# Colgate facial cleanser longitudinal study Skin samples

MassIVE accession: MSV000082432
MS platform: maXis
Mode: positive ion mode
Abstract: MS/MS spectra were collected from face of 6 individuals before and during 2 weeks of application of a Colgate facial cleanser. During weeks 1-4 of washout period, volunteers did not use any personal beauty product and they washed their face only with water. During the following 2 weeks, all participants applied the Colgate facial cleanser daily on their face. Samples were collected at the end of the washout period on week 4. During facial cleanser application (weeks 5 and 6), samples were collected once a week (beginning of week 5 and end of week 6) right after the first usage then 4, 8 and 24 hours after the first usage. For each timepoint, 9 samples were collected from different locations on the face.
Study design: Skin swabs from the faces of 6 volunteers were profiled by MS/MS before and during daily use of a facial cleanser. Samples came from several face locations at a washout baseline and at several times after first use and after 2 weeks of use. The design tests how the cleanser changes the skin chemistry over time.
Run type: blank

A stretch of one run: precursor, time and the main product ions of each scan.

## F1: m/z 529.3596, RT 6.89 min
157.1319|81.82 253.2557|62.12 308.1568|44.69 335.2317|49.25 408.2945|45.47 431.2632|53.03 469.3431|73.52 526.4491|74.27 527.2949|94.69 527.3328|100.00

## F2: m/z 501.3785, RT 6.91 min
173.0746|25.10 185.1252|28.56 189.1178|25.10 211.1292|27.81 251.1791|34.38 312.1566|25.10 387.2329|25.88 499.3171|43.63 499.3762|100.00 501.3776|67.97

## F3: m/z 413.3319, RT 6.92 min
97.0565|71.79 119.0909|97.40 166.0950|71.79 183.1376|67.94 188.1425|71.79 189.0997|67.94 249.2109|100.00 309.1761|70.49 310.1670|71.79 411.2269|62.83

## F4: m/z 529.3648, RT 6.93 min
109.1004|68.93 126.1027|62.19 127.1104|62.19 170.1037|66.40 245.1362|81.55 331.1880|66.40 471.3283|100.00 509.4062|73.14 527.2932|79.83 527.3563|94.12

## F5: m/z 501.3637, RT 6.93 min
89.0528|26.33 187.0907|25.96 193.1203|28.24 211.1712|28.24 217.1561|30.15 225.1138|31.69 483.2512|34.36 483.3783|25.20 499.3230|26.72 499.3651|100.00

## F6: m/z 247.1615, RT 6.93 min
124.0855|100.00 125.0954|9.16 153.0928|13.75 206.1347|13.75

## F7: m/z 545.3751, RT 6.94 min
185.1333|71.13 187.1566|65.09 203.1494|45.78 274.1794|51.22 286.2376|44.00 423.3216|45.78 453.3419|45.22 465.3293|60.87 483.3481|83.17 543.3309|100.00

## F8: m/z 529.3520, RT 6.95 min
111.0796|68.31 132.1030|51.42 163.1476|50.00 181.0910|51.42 191.1800|49.29 239.2450|54.93 342.2241|55.62 414.2931|53.52 511.3247|52.83 529.3465|100.00

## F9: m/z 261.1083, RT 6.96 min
178.0941|100.00 244.1767|24.57

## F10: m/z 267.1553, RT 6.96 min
81.0621|20.58 123.1210|10.29 177.1588|16.39 199.1684|18.97 209.1124|25.39 221.1190|9.64 231.2096|14.47 249.1452|56.93 267.1559|100.00

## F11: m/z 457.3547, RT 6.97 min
115.0755|47.64 167.1086|100.00 174.0776|56.24 195.0941|80.99 227.1351|68.62 227.2059|62.87 250.1601|72.42 369.2718|57.16 405.2253|72.42 406.3570|58.14

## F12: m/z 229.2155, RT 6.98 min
86.1046|3.44 89.0559|9.52 103.0742|7.23 104.0885|6.19 147.1148|4.36 148.0874|8.26 151.1023|4.59 229.2191|100.00

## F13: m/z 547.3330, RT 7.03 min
263.0448|50.10 319.1100|40.36 375.1726|69.97 376.1777|29.74 431.2325|34.13 487.2976|100.00 488.3000|51.12 490.3082|18.81 509.2871|28.83 545.3387|43.41

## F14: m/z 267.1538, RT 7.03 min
151.1456|3.65 168.0567|14.59 197.1301|13.67 210.1168|15.81 233.2262|16.71 237.1843|10.64 245.1104|19.46 249.1484|26.44 267.1516|100.00

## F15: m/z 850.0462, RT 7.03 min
143.1109|9.01 365.1486|15.03 411.9375|13.70 523.9601|13.94 655.9777|9.01 675.9821|10.46 808.0161|100.00 809.0065|22.47 847.4595|9.86 850.0584|31.86

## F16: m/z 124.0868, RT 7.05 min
123.0848|14.78 124.0868|100.00 124.4057|3.70

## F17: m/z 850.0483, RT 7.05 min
165.1249|22.94 267.1240|18.68 367.2140|17.72 442.2442|17.97 471.3585|17.97 675.9734|20.34 807.9982|100.00 808.9841|22.46 847.5536|21.98 848.5440|30.49

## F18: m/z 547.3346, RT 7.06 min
109.0628|19.95 319.1078|34.84 375.1742|84.86 376.1750|21.55 431.2471|45.48 487.2948|38.31 488.2939|21.28 509.2880|21.01 545.3448|100.00 547.3288|54.25

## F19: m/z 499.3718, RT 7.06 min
125.0944|39.60 173.1337|30.95 183.0699|32.99 191.1117|38.05 227.1303|62.42 271.2207|31.47 331.2430|35.01 439.3576|32.99 478.1847|30.95 497.3601|100.00

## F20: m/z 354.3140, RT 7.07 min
133.0825|39.38 139.1090|36.25 207.1404|36.25 288.1926|42.50 295.2295|33.13 331.2925|100.00 332.3082|44.38 332.3442|34.38 336.1865|34.38 354.3161|88.77

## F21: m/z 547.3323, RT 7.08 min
176.1268|22.81 246.1476|25.81 263.0451|62.70 319.1070|26.95 374.2406|29.71 375.1605|34.79 431.2296|46.78 487.3002|100.00 488.3079|32.96 545.3450|56.69

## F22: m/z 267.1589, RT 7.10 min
85.1023|21.62 135.1232|21.62 193.1223|14.70 209.1905|6.05 245.0644|9.51 249.1810|5.19 267.1559|100.00

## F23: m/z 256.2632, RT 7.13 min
89.0682|5.89 135.1066|5.71 185.1674|5.16 214.2035|5.34 219.2113|17.68 237.2238|8.56 238.2114|1.66 256.2597|100.00

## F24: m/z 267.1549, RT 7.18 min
153.1336|12.60 171.1769|10.11 235.2056|7.96 248.2522|8.95 249.1578|5.64 249.2280|4.31 267.1564|100.00

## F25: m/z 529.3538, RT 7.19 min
212.1675|21.01 233.1125|22.49 311.1806|19.82 331.2766|21.01 335.2526|22.49 345.2289|20.72 371.2467|19.53 451.3099|22.19 483.3936|19.23 529.3572|100.00

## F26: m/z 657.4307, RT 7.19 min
223.1448|34.52 405.3029|33.33 411.1812|33.72 433.2899|53.71 435.3199|50.98 441.3295|45.87 467.2991|55.27 641.4204|32.54 655.4360|33.33 657.4318|100.00

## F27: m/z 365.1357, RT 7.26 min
191.0945|7.70 219.0262|4.49 233.0974|5.52 235.2061|6.81 299.2005|3.72 305.2444|5.65 325.1895|6.29 347.1974|5.78 363.2551|7.06 365.1355|100.00

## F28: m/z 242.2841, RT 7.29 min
149.1267|5.24 195.1246|4.10 205.1959|5.32 223.2025|3.20 242.2809|100.00

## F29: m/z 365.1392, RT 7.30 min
87.0445|12.83 167.1091|19.57 181.0867|12.39 252.0418|10.00 261.1538|10.87 289.3005|19.35 305.2169|9.78 363.2039|11.30 363.2548|10.65 365.1376|100.00

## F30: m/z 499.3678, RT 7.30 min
109.0680|8.05 173.1298|6.37 183.0974|6.27 193.1277|6.18 319.1997|6.27 496.3245|6.84 497.2718|7.49 497.2950|11.52 497.3515|35.67 499.3719|100.00

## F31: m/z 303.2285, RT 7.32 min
157.1187|5.19 191.1931|18.84 237.2214|19.15 277.2517|5.52 283.2636|21.11 284.2651|14.93 303.2280|100.00

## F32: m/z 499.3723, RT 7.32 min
111.1166|8.10 121.1024|9.26 312.2677|9.38 313.2771|10.65 441.2180|8.68 479.3835|8.10 496.3744|7.53 497.2727|11.57 497.3614|46.29 499.3753|100.00

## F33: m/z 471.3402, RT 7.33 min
164.1599|15.38 191.1807|28.49 192.1789|16.85 267.2391|13.51 315.0885|13.31 328.2990|14.76 402.2805|14.97 411.3325|30.57 455.3208|17.68 471.3468|100.00

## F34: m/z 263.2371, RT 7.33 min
95.0822|56.16 121.0978|53.92 145.1042|97.70 149.0883|58.40 149.1301|77.54 153.1328|68.51 165.1628|90.98 179.1816|46.05 236.2050|62.91 245.2227|100.00

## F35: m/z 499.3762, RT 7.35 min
123.0385|17.08 161.1010|17.91 191.1713|16.53 217.0277|15.98 227.1160|17.36 327.2357|18.18 355.3020|26.17 467.3388|19.01 497.2868|38.28 497.3676|100.00

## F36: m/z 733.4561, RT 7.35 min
173.1212|8.84 192.1466|9.23 308.1784|10.00 341.2481|8.97 418.2986|16.15 435.2170|19.74 640.4135|11.54 730.4813|11.15 731.4380|17.94 733.4534|100.00

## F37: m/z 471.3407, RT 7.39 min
97.0475|16.75 97.0651|16.25 147.1085|17.76 191.1743|17.26 219.1659|19.29 295.3080|21.83 310.1421|18.53 313.2999|19.80 368.3935|16.75 471.3430|100.00

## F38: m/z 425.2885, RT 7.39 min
123.0831|2.37 153.1315|2.75 169.1536|1.95 183.1300|2.41 233.1517|3.02 265.0569|2.52 294.2417|2.83 391.3028|1.91 407.2884|1.95 425.2838|100.00

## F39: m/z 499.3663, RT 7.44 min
155.1027|62.58 227.1375|74.04 245.1607|100.00 311.2494|63.34 313.2766|72.49 437.3454|61.82 449.3077|65.61 481.3304|76.28 497.2732|61.82 497.3657|88.54

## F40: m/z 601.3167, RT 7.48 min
179.0702|3.55 259.0433|4.19 315.0946|14.62 471.1807|3.67 499.2436|2.69 499.2835|2.63 527.2433|6.14 545.2476|4.90 599.4236|4.06 601.3112|100.00

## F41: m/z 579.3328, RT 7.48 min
180.9896|53.86 234.9994|57.91 237.0614|20.54 244.9870|40.41 262.9953|100.00 263.9941|19.19 319.0660|23.40 449.2040|37.72 505.2552|45.12 579.3400|64.31

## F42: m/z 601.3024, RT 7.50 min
241.0287|18.52 259.0372|33.96 315.1032|100.00 316.1125|13.23 471.1890|30.72 499.2502|32.34 501.2680|14.27 527.2448|27.50 528.2509|21.18 545.2643|33.72

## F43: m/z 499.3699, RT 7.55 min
145.0782|29.65 153.0685|26.16 170.1150|33.75 189.1566|24.60 203.1787|41.63 204.1854|30.90 269.2436|31.85 464.3336|26.16 483.3912|29.02 497.3545|100.00

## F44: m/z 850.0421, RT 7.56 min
157.0922|19.85 219.0663|16.66 257.1534|15.73 563.9659|25.29 675.9798|28.66 808.0091|100.00 809.0020|44.02 847.6190|19.85 848.4987|17.04 850.0419|25.85

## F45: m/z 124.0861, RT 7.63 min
123.0891|5.55 124.0865|100.00

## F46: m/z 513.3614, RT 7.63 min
185.1362|46.12 191.1701|52.93 203.1391|78.19 212.1388|66.98 239.2346|87.89 249.1380|55.38 257.2396|46.12 453.3294|97.10 511.2954|49.52 511.3412|100.00

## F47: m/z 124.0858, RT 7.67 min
123.9628|8.69 124.0863|100.00 124.4925|2.29

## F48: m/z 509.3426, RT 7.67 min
85.0667|8.42 113.0645|13.81 129.0485|8.31 171.1143|8.64 193.1251|12.35 249.1532|9.43 300.2693|8.31 507.3326|9.88 507.3799|9.54 509.3478|100.00

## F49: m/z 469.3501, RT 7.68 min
135.1144|15.06 175.0997|15.06 177.0935|31.69 179.0995|19.23 183.1052|16.37 191.1797|20.52 193.1243|16.88 453.3560|17.92 466.7951|16.10 469.3473|100.00

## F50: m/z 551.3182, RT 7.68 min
90.0558|8.70 190.0803|7.41 203.1055|8.94 333.1835|6.71 371.1054|10.94 373.0762|6.71 393.1924|14.00 421.2389|7.41 549.3673|7.76 551.3188|100.00

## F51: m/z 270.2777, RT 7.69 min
95.0817|5.13 141.1500|4.87 177.1692|2.91 198.0976|5.13 211.1948|1.37 230.1313|2.48 253.1443|4.10 254.2470|2.73 270.2753|100.00

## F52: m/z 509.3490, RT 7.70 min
181.0948|74.35 187.1401|66.65 211.1368|64.12 213.1674|52.98 293.2218|63.28 319.2167|85.49 446.3685|59.84 449.3369|76.94 507.3327|100.00 507.3931|70.92

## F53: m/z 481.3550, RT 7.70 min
151.0681|19.93 163.1086|22.78 183.1008|18.86 193.1980|35.60 289.2083|18.86 435.3175|24.91 463.3641|20.29 465.3730|21.70 479.3446|35.23 481.3607|100.00

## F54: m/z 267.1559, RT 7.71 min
110.0664|68.33 123.1287|100.00 163.1051|68.33 186.1216|49.36 189.9953|17.72 209.1072|37.98 233.1169|50.64 249.1341|69.60

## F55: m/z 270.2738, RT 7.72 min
95.0842|59.03 127.1366|70.49 204.9933|100.00 237.0069|70.49 251.1973|86.88

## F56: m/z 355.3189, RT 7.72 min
97.1029|26.59 131.0959|31.23 241.2098|18.60 296.1550|17.94 309.2956|26.59 331.2985|100.00 337.3419|20.59 350.3183|19.27 353.2020|25.90 353.2733|22.25

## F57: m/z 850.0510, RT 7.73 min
437.3243|12.55 449.3225|30.42 450.2641|13.23 543.9594|16.32 563.3284|12.72 807.9968|100.00 809.0010|32.64 847.5921|15.81 848.5252|20.62 850.0432|15.12

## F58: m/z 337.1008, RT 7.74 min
111.0724|9.88 167.1382|4.87 195.1821|5.68 237.1469|5.82 255.2104|6.09 275.1588|7.58 293.2958|6.63 297.2609|4.46 321.3174|5.01 337.1006|100.00

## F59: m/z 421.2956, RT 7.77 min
164.0647|47.48 201.1170|45.45 213.1645|55.54 320.1758|53.52 351.3126|55.54 377.2860|70.68 380.2973|64.64 401.3532|47.48 405.2945|100.00 419.2664|56.57

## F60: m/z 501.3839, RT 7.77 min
171.1045|11.77 189.1115|13.94 227.1246|78.71 245.1361|100.00 246.1434|12.43 313.2744|64.11 314.2753|18.44 483.3645|44.80 484.3722|14.81 499.3764|12.10
